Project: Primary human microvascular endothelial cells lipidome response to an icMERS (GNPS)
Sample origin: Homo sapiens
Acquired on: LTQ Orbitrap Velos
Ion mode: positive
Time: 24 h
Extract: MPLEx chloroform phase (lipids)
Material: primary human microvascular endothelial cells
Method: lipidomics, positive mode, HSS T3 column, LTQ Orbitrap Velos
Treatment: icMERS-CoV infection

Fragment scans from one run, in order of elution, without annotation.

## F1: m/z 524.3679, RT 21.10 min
m/z       intensité
===================
104.107   2
141.070   4
159.080   2
169.076   2
184.073   6
227.046   4
239.046   27
283.109   4
295.109   3
313.119   2
337.023   10
393.085   4
413.054   9
469.116   100

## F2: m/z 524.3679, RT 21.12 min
m/z       intensité
===================
184.065   16
239.021   3
413.106   2
469.152   100
469.765   3
506.395   46
507.390   4

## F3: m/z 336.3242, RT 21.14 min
m/z       intensité
===================
112.080   4
170.187   2
184.137   2
198.205   2
212.192   4
224.202   16
226.212   4
240.245   4
252.243   3
254.297   3
266.277   3
280.289   3
301.306   38
319.343   100

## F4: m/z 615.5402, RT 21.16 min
m/z       intensité
===================
140.143   3
364.400   3
460.440   6
461.452   2
475.473   5
476.464   35
477.449   3
501.605   2
502.471   21
503.464   100
504.446   10
597.474   3
598.491   2
606.886   1

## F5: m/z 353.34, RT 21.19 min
m/z       intensité
===================
95.101    7
109.117   16
111.137   7
123.115   14
137.089   9
151.153   19
165.207   9
179.183   5
191.219   10
193.170   17
233.199   4
317.350   14
335.361   53
336.300   100

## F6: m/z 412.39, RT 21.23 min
m/z       intensité
===================
141.166   10
159.098   14
204.212   9
239.010   25
349.390   10
352.338   63
354.354   19
356.330   14
367.346   17
370.257   16
376.329   26
377.273   16
394.371   72
395.272   100

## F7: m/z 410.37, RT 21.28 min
m/z       intensité
===================
209.243   5
308.306   4
337.313   5
340.288   4
350.368   8
352.328   37
353.136   5
354.223   8
364.366   5
365.265   7
369.241   15
374.363   14
392.353   100
393.236   37

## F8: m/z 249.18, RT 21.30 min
m/z       intensité
===================
109.095   17
123.130   13
135.109   27
137.077   9
149.181   19
151.090   13
165.192   18
175.125   32
179.204   18
193.234   25
203.176   7
207.238   7
221.255   7
231.219   100

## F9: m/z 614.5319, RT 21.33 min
m/z       intensité
===================
140.125   4
363.310   3
389.274   1
460.444   11
475.442   30
501.446   9
502.440   100
503.198   3
542.543   2
597.472   1
599.546   3

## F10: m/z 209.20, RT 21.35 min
m/z       intensité
===================
100.114   3
109.125   5
111.115   5
113.146   3
123.136   4
135.086   4
149.036   64
151.132   6
153.154   3
163.123   8
166.092   3
167.043   49
181.209   4
191.078   100

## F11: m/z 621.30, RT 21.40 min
m/z       intensité
===================
309.277   5
353.180   7
395.291   4
396.292   8
507.505   7
508.404   37
509.407   9
565.273   100
566.261   26
591.133   3
603.560   6
604.390   3
612.222   8
613.022   9

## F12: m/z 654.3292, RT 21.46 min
m/z       intensité
===================
119.976   5
137.008   6
205.083   5
210.845   5
225.096   5
393.089   7
446.135   4
458.719   5
525.173   26
570.301   4
581.241   100
591.815   6
598.239   12
637.305   31

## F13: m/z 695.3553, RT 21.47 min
m/z       intensité
===================
249.128   8
283.330   8
311.311   5
328.909   5
503.983   5
506.587   10
583.531   4
601.325   5
619.519   9
639.047   18
665.485   7
677.574   27
678.595   39
686.812   100

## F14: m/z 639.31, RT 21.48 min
m/z       intensité
===================
337.023   3
338.026   3
339.027   2
369.181   6
393.085   4
394.088   8
395.090   7
471.121   3
526.182   14
527.185   30
582.244   22
583.247   100
611.324   4
639.310   17

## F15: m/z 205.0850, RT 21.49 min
m/z       intensité
===================
107.085   26
121.101   43
135.080   100
135.116   60
149.059   41
149.095   25
149.132   77
163.112   28
177.090   29
177.127   53
205.086   74

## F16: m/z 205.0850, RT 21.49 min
m/z       intensité
===================
109.066   2
111.101   2
121.137   7
135.100   25
147.041   2
149.075   100
163.208   9
175.142   2
177.001   3

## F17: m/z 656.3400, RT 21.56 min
m/z       intensité
===================
255.272   2
541.336   1
580.561   2
598.653   1
600.421   1
610.579   1
611.537   10
637.551   2
638.759   12
639.395   100
640.343   1

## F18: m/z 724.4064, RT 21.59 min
m/z       intensité
===================
364.257   38
539.565   21
617.487   12
638.466   47
643.684   16
648.663   16
661.623   25
666.525   18
679.543   14
688.727   23
689.726   17
706.615   100
707.629   80
715.522   51

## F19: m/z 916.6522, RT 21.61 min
m/z       intensité
===================
309.281   42
335.352   2
353.267   5
397.318   2
441.253   4
485.247   1
529.413   2
591.383   2
637.315   12
811.600   1
855.544   3
856.599   7
899.600   100
916.658   3

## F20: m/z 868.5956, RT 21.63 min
m/z       intensité
===================
298.222   1
309.259   36
453.279   4
499.301   2
543.341   1
569.441   2
613.451   1
654.514   2
683.704   2
763.614   2
807.685   2
808.643   2
850.984   11
851.651   100

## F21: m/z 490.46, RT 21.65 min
m/z       intensité
===================
140.126   5
239.220   5
266.203   3
347.164   4
351.317   100
352.316   6
377.332   11
378.300   56
379.362   5
416.296   4
433.321   8
434.309   34
472.305   18
473.290   35

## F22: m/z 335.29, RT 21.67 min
m/z       intensité
===================
95.062    10
109.064   10
123.128   10
137.042   10
165.166   9
179.202   8
209.162   7
223.170   8
235.187   9
251.278   11
265.267   8
279.308   10
299.298   24
317.319   100

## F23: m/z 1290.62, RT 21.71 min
m/z       intensité
===================
772.593   16
807.519   23
952.215   37
960.728   100
1006.692  49
1080.893  32
1104.133  22
1106.795  16
1190.895  27
1221.048  22
1227.359  18
1228.151  27
1258.799  25
1274.087  20

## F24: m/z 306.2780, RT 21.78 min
m/z       intensité
===================
95.085    20
109.101   27
123.116   11
127.111   46
138.127   17
141.127   14
152.143   21
155.143   26
166.158   12
180.174   38
208.169   12
278.283   13
288.267   19
306.278   100

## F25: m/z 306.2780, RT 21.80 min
m/z       intensité
===================
81.101    4
109.088   6
127.084   34
141.170   11
152.190   5
166.162   17
194.196   8
204.192   8
206.243   6
208.178   27
220.237   5
278.324   6
288.282   100
289.238   7

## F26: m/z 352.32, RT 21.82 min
m/z       intensité
===================
95.085    24
97.101    5
109.101   22
121.101   5
123.116   15
135.116   6
137.132   9
173.132   4
237.184   5
299.272   5
307.299   15
317.283   22
335.293   100
352.323   24

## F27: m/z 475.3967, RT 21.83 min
m/z       intensité
===================
209.151   1
289.061   1
307.072   2
321.275   4
345.124   5
363.135   7
363.273   12
401.186   6
403.353   1
419.197   10
460.375   3
475.398   100

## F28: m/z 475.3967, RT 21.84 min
m/z       intensité
===================
209.131   3
321.247   13
322.175   1
363.246   50
364.270   6
401.167   3
403.368   4
419.171   100
457.366   7
458.351   1
460.350   11
461.346   2
466.376   5
475.391   90

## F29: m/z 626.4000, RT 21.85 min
m/z       intensité
===================
135.080   25
140.106   3
173.096   12
184.073   3
235.132   3
253.143   7
285.147   39
308.274   11
309.205   15
341.210   100
460.411   4
502.410   5
581.240   3
614.534   4

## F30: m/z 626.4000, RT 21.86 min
m/z       intensité
===================
285.134   3
309.304   3
339.352   2
341.210   37
525.136   1
553.323   18
581.255   7
582.311   2
602.108   2
607.728   2
609.366   100
609.997   2
614.575   9
615.630   4
